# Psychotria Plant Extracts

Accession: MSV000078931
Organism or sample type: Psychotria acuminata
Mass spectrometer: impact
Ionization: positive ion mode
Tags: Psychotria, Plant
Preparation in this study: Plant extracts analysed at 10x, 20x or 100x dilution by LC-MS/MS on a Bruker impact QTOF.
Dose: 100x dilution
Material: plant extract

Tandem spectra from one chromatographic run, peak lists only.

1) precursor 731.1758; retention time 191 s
377.0842:100 378.0891:20 163.0388:15 379.0839:10 377.0322:6 586.1298:6 197.0454:5 567.0975:4 359.0750:4 376.8902:3 373.6835:3 215.0488:3 225.1576:3 378.9886:3

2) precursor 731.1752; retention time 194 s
377.0829:100 378.0859:41 215.0540:23 163.0390:16 218.9944:12 185.0256:10 359.0621:9 164.0436:7 200.9897:7 335.7907:7 326.0695:7 525.5964:7 179.0352:6 168.9952:6

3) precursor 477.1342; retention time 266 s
477.1347:100 347.0762:34 163.0410:24 348.0803:7 354.1509:7 305.0269:7 161.0091:6 382.0717:6 252.2188:6 385.1122:6 154.0549:6 167.0321:6 182.0831:6 185.0448:6

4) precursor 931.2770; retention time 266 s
477.1360:100 478.1359:25 479.1348:13 136.9913:4 167.0260:4 502.1775:4 348.0817:4 173.0898:4 214.9723:4 207.0622:4 280.1049:4 420.9567:4 796.3585:4 345.0190:3

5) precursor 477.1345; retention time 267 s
477.1367:100 347.0704:21 163.0359:18 153.0502:10 348.0709:7 256.0197:7 255.0207:7 260.9957:7 279.0765:6 297.0145:6 152.9821:6 200.9927:6 242.9834:6 272.9066:6

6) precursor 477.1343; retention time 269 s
477.1368:100 163.0379:34 347.0775:20 145.0276:9 117.0321:8 348.0743:7 128.9728:6 461.4519:6 314.1834:6 320.1346:6 274.0597:6 456.2293:6 349.0975:6 386.7935:5

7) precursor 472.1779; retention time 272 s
163.0386:100 145.0294:19 164.0458:16 363.0296:11 367.0629:10 146.0369:9 273.0237:8 313.1963:8 299.0623:8 315.0093:8 259.0475:7 255.0247:7 324.2357:7 106.9396:7

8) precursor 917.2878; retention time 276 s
677.9792:100 789.9833:90 463.1479:64 477.1309:54 565.9710:46 464.1360:41 285.1089:36 453.9645:31 321.9300:30 454.9252:26 720.3237:26 186.0389:24 657.9563:22 461.0202:21

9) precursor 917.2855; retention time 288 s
789.9846:100 677.9736:81 419.1528:73 463.1456:47 263.1159:42 566.9538:31 464.1499:31 420.1646:28 565.9748:26 453.9605:23 229.9224:22 477.1437:21 430.9092:21 264.1243:21

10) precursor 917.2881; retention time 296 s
463.1491:100 263.1176:73 789.9918:67 677.9811:64 467.1276:58 285.1019:52 163.0353:48 477.1375:43 464.1456:42 565.9719:41 419.1742:39 545.9475:39 347.0468:38 454.9291:32

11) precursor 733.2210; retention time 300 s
409.1395:100 163.0390:72 391.1284:70 377.1127:57 359.1003:42 363.1358:26 410.1469:24 307.0736:21 392.1326:20 165.0527:20 289.0619:20 378.1123:17 227.0771:16 289.0969:15

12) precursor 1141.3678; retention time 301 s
409.1382:100 571.1922:94 572.1854:55 391.1281:48 377.1093:45 410.1488:38 593.1674:35 392.1299:30 573.1945:22 359.1059:18 361.0687:13 411.1458:13 340.1029:13 373.1233:13

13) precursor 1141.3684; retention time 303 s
571.1900:100 409.1388:88 377.1129:58 572.1984:58 593.1693:49 391.1279:37 410.1447:29 361.0764:25 392.1271:22 378.1109:18 359.0994:13 431.1227:13 363.1292:12 573.1785:12

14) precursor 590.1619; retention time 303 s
361.0785:100 173.0205:57 409.1391:49 329.0553:37 391.1273:35 431.1193:33 377.0348:32 571.1898:29 447.0880:28 333.0580:27 413.0611:26 359.1031:26 395.0637:26 377.1130:24

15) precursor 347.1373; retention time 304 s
347.1388:100 269.1061:33 245.1034:28 329.1252:25 271.1175:21 273.1022:20 287.1210:19 182.0838:17 259.1278:17 207.0909:14 297.0948:14 315.1130:13 242.0935:12 316.1152:11

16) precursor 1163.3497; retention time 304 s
593.1736:100 361.0787:40 594.1759:31 409.1389:28 571.1930:25 173.0244:14 391.1269:10 431.1200:10 572.1924:9 377.1141:9 447.0833:8 399.0898:8 595.1801:7 410.1397:6

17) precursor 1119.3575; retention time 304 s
571.1897:100 409.1399:91 572.1956:41 391.1288:40 377.1121:40 410.1405:17 359.1024:15 392.1304:11 378.1134:9 227.0841:7 339.1043:6 573.1952:5 209.0702:5 307.0723:5

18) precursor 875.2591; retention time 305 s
571.1899:100 447.0823:59 572.1881:59 409.1394:55 377.1092:48 609.1381:38 410.1355:33 391.1297:30 377.0441:25 359.0957:22 395.0511:21 347.1329:20 411.1346:17 339.1024:17

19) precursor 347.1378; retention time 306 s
347.1371:100 269.1075:57 329.1302:40 259.1235:38 245.1064:38 287.1178:37 246.1117:26 181.0773:25 182.0822:24 273.1047:23 242.0954:18 271.1187:16 289.0522:16 330.1365:15

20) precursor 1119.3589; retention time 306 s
409.1389:100 571.1898:89 391.1292:48 377.1141:36 572.1920:36 410.1435:20 359.1046:19 392.1281:11 378.1142:10 573.2036:8 553.1835:7 539.1610:7 411.1431:7 165.0481:6

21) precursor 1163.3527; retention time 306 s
593.1718:100 594.1747:51 361.0753:43 399.0909:22 571.1899:16 431.1221:15 409.1401:14 432.1240:11 595.1868:11 392.1364:10 173.0223:10 447.0787:9 615.1578:9 347.1377:9

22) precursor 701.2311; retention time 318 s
701.2327:100 348.1443:42 260.1327:29 655.2280:26 319.1423:21 529.1972:21 234.1139:18 334.1317:17 349.1576:17 316.1196:16 333.1687:16 289.1344:15 305.1328:15 683.2293:15

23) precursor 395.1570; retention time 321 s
335.1393:100 307.1432:63 247.1244:58 248.1298:45 336.1396:31 220.1040:23 223.0880:23 349.1178:20 292.1129:20 219.0537:18 275.1152:16 264.0886:15 335.0950:15 276.1215:14

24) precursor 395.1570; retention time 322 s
335.1383:100 247.1217:48 336.1420:38 275.1172:34 307.1469:32 248.1234:25 249.1341:16 273.0975:15 246.1214:15 277.0960:14 308.1520:14 289.1013:12 223.0900:11 221.1092:11

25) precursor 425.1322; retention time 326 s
289.0630:100 375.0943:45 181.0771:39 180.0684:37 261.0661:37 233.0716:36 290.0602:36 379.1291:35 263.0836:27 331.1090:26 234.0768:26 259.0875:26 391.1268:25 305.0941:25

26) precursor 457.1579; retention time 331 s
163.0396:100 135.0448:22 145.0302:20 164.0425:14 389.1085:13 321.0756:12 182.0858:12 375.1034:11 331.1079:11 403.1249:10 275.0753:9 289.0607:9 361.1293:8 117.0330:8

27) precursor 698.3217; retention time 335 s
270.0972:100 170.0942:12 192.1061:12 401.1769:12 337.8694:12 164.0717:11 208.0988:11 190.0921:11 222.0815:11 380.9986:11 315.1857:10 379.2098:10 272.0943:10 241.0853:10

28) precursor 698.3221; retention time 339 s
270.0973:100 271.1013:22 240.0868:16 252.0872:15 272.1037:13 102.0227:10 241.0917:9 226.9472:9 258.1289:9 254.0975:9 182.0830:8 265.1146:8 307.1322:8 118.9497:8

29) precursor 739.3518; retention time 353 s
311.1233:100 312.1089:79 267.1345:41 182.0815:37 240.1229:24 294.0986:24 196.0981:23 313.1141:19 208.0983:17 211.0935:14 293.1151:11 249.0520:11 351.0786:10 268.1363:9

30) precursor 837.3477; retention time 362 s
279.0956:100 235.1078:39 164.0716:26 281.1071:17 236.1151:14 261.0819:13 294.0995:13 267.1927:11 564.9034:10 179.0688:10 211.9248:10 237.1396:10 208.1002:10 240.1171:10

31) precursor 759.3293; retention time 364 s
211.0965:100 141.0549:91 240.1251:43 759.3392:36 212.1002:30 142.0602:29 111.0821:20 120.1511:15 134.0672:15 123.0812:15 144.1694:14 553.9963:14 156.0830:14 195.1164:14

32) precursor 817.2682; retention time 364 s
409.1396:100 381.1462:29 410.1418:26 363.1335:14 391.1304:10 382.1458:10 411.1444:6 359.0995:5 336.1254:5 331.1072:4 392.1401:4 209.0663:4 377.1114:4 395.1215:4

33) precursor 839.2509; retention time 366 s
431.1210:100 432.1246:35 387.1290:11 409.1386:11 279.0984:7 235.1059:4 361.0811:4 336.1523:4 434.1278:4 433.1245:4 280.0868:4 381.1547:3 433.2088:3 280.0966:3

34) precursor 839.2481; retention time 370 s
431.1203:100 432.1247:30 387.1293:14 433.1266:9 409.1398:6 361.0782:5 388.1277:4 180.1011:4 381.1735:4 307.1415:4 413.1624:3 410.1332:3 261.0890:3 432.0477:3

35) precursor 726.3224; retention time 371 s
298.0914:100 299.0941:15 297.1064:15 182.0800:10 254.1003:7 253.1198:6 326.1253:6 325.1336:6 183.0835:6 282.0988:6 279.0963:6 253.0791:4 312.1040:4 208.0956:4

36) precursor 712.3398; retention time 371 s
284.1124:100 285.1175:27 240.0862:23 252.0867:18 286.1214:14 296.1169:13 222.0841:13 280.0950:12 279.0920:12 295.1050:11 192.1060:11 210.0831:10 238.1153:10 491.1637:10

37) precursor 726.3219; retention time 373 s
298.0922:100 299.0927:24 312.1092:18 253.1206:10 282.0901:9 297.1093:9 252.0892:9 280.0841:7 313.1106:6 152.0391:6 298.1337:6 296.1072:6 726.3239:6 140.9847:5

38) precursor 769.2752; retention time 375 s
211.0967:100 141.0542:79 409.1381:64 359.1003:34 165.0553:31 377.1169:31 391.1259:29 179.0726:28 373.1294:25 363.1351:24 163.0732:20 227.0808:20 262.1283:20 222.1131:19

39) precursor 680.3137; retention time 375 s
252.0864:100 222.0751:25 253.0918:23 190.0896:21 164.0727:14 224.0925:12 202.8279:11 412.1534:11 376.1689:10 130.0734:9 252.0192:9 108.0765:9 255.1125:9 350.1948:9

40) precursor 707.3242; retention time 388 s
279.0989:100 294.0984:37 164.0716:35 235.1070:26 351.1554:26 262.0706:23 295.0989:18 280.0994:14 311.1234:13 293.1174:13 196.0981:13 165.0747:11 261.0854:9 281.1156:8

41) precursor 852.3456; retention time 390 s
294.0962:100 164.0699:61 808.0079:15 252.1139:12 295.0963:11 250.1080:10 351.1575:9 362.0978:8 275.2988:7 180.1053:7 416.4886:7 208.0912:7 415.1655:7 509.2848:7

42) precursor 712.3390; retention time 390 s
284.1122:100 285.1168:37 240.0873:19 241.0853:18 254.1011:15 313.1071:13 279.0959:12 281.0994:10 296.1033:10 328.1286:10 293.1067:10 222.0760:9 676.7829:8 130.0531:8

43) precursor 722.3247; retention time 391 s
294.0942:100 164.0704:50 295.1015:27 296.1103:25 308.1140:19 293.1041:15 195.1218:12 221.1321:11 326.1159:11 298.1293:10 351.1515:10 280.0830:10 336.1447:10 393.1792:9

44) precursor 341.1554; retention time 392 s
341.1573:100 273.1391:52 274.1461:39 248.1286:38 234.1162:24 233.1080:22 170.0934:21 332.1486:21 325.1382:20 260.1098:17 332.6540:16 240.1034:16 275.1483:16 192.1087:14

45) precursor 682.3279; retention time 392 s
252.0874:100 254.1018:38 222.0760:19 190.0855:15 253.0896:8 266.1031:8 156.0821:6 280.1107:6 208.1003:6 112.1119:6 179.0724:5 223.1076:5 192.1007:5 204.0624:4

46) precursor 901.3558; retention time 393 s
409.1392:100 391.1287:79 377.1140:46 739.3032:42 359.1014:33 410.1451:28 901.3588:23 392.1294:22 740.3082:21 123.1159:19 321.0889:14 373.1226:14 378.1153:14 289.0619:13

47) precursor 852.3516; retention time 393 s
294.0957:100 164.0698:28 295.0977:26 240.1234:19 407.1934:16 208.0994:14 315.1046:13 170.0936:11 308.1085:10 170.8060:10 452.1824:10 211.0940:10 808.0034:10 408.1793:9

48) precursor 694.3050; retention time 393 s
266.1026:100 298.0910:78 294.1005:47 222.0781:38 293.1116:34 221.0939:32 280.0823:26 164.0705:25 337.1440:25 292.1621:25 240.1192:23 336.1520:23 295.1044:22 204.0663:19

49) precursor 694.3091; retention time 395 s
298.0921:100 293.1104:51 294.0990:49 222.0742:38 249.1203:37 337.1537:25 266.0988:21 276.0876:21 281.1173:21 299.1008:20 292.1644:19 280.0854:19 178.0852:18 240.1197:17

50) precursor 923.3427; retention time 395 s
789.9903:100 677.9738:71 565.9617:63 678.9644:33 409.1358:21 433.9465:21 515.2017:20 923.3322:19 657.9820:18 151.0409:17 585.2452:17 319.9314:16 166.0328:16 329.0547:16

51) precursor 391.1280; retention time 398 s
391.1280:100 303.1126:43 259.1216:26 257.1063:22 345.1225:20 285.1039:17 331.1057:14 347.1396:11 287.1175:11 359.1018:11 244.0981:10 363.1375:9 304.1161:8 275.1149:8

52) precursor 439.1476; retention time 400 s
289.0633:100 389.1121:48 263.0782:33 421.1385:26 321.0849:26 261.0663:25 205.0713:25 290.0653:24 329.0950:23 234.0831:22 233.0720:22 259.0895:21 165.0545:21 180.0671:20

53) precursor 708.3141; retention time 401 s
280.0812:100 281.0852:19 294.0962:14 279.0960:13 164.0716:12 308.1136:10 280.1223:8 190.0850:7 236.0921:6 282.0948:6 336.1581:6 261.0923:6 234.0766:6 351.1571:5

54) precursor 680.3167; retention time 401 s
252.0853:100 254.1040:42 266.1024:21 164.0729:18 281.1267:13 254.1402:12 284.1152:12 190.0861:11 240.0835:9 222.0741:9 285.1269:9 130.0758:8 170.9934:8 152.0406:8

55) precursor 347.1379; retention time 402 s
347.1375:100 259.1234:68 244.0978:27 317.1276:19 287.1157:17 245.1075:15 289.1317:15 272.0930:15 319.1443:12 243.0933:11 258.1168:11 315.1092:9 260.1242:9 274.1096:9

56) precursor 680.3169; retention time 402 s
252.0856:100 222.0733:24 266.1060:23 253.0887:21 254.1019:21 190.0837:19 284.1129:17 265.1437:15 255.1072:14 280.1155:12 236.0920:12 204.0648:11 268.1100:11 247.1524:11

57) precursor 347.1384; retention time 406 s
249.1387:100 347.1358:86 259.1230:71 287.1180:43 289.1350:29 250.1403:26 245.1051:26 234.1150:23 244.0952:20 271.0912:17 345.1290:17 272.0917:17 261.1373:15 144.0802:13

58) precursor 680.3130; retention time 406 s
252.0867:100 254.1001:36 266.1037:18 284.1118:16 268.1136:15 222.0735:14 190.0833:13 253.0886:13 280.1235:11 204.1034:10 223.0815:10 267.1142:10 293.1386:9 164.0664:8

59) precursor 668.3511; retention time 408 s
240.1229:100 266.1027:22 309.1421:13 196.0953:12 241.1238:12 255.1084:10 166.0867:8 362.6734:7 174.9958:6 170.0861:6 208.0952:6 497.1582:6 380.0857:6 267.1084:6

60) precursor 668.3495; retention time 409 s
240.1211:100 266.1052:23 241.1297:14 210.1147:12 208.0965:12 196.0951:9 252.0876:9 236.0649:8 178.0874:8 247.1520:8 213.1724:7 476.6804:7 145.0883:7 101.9182:7
